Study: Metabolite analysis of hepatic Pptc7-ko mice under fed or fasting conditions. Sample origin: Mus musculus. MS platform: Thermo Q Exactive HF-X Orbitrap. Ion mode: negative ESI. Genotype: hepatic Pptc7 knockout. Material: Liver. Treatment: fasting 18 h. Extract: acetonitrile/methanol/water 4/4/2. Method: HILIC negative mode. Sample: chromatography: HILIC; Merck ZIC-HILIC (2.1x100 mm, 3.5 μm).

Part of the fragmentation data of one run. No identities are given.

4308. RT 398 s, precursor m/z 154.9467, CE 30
59.013 ... 10000
136.936 ... 263
154.947 ... 3359

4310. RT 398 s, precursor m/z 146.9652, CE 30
57.975 ... 297
61.987 ... 10000
121.113 ... 220
144.935 ... 202

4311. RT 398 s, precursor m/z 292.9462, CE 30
232.925 ... 1801
274.881 ... 10000

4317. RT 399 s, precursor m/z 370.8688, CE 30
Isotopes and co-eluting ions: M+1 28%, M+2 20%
274.881 ... 135
292.892 ... 156
352.858 ... 1794
370.869 ... 10000

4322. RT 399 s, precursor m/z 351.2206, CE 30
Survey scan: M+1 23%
61.987 ... 204
176.929 ... 517
194.940 ... 480
255.233 ... 10000
269.212 ... 656
269.249 ... 501
274.881 ... 489
283.265 ... 204
290.840 ... 204
292.892 ... 356
308.852 ... 356
332.845 ... 984
351.217 ... 690

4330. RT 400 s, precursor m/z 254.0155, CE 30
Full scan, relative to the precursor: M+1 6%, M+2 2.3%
61.987 ... 10000

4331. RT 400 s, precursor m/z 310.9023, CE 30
232.925 ... 243
274.881 ... 10000
292.892 ... 5479

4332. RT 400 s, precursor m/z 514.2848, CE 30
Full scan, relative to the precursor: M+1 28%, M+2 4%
435.807 ... 56
514.285 ... 10000

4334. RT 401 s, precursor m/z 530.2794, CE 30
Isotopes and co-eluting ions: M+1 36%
62.956 ... 298
64.062 ... 326
96.934 ... 271
226.880 ... 594
257.723 ... 334
300.035 ... 358
313.357 ... 302
337.193 ... 310
362.135 ... 296
389.785 ... 322
431.047 ... 296
475.184 ... 359
530.280 ... 10000

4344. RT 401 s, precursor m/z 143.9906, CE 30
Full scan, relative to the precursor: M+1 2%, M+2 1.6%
61.987 ... 10000
70.900 ... 692
74.024 ... 9058
78.098 ... 948
85.892 ... 840
118.088 ... 833
121.122 ... 905

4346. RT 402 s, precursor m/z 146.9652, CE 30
54.195 ... 241
57.419 ... 207
61.987 ... 10000
64.236 ... 229
71.243 ... 249
83.358 ... 281
85.888 ... 254
106.362 ... 262
107.597 ... 244

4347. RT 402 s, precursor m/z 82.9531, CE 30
66.958 ... 348
82.953 ... 10000
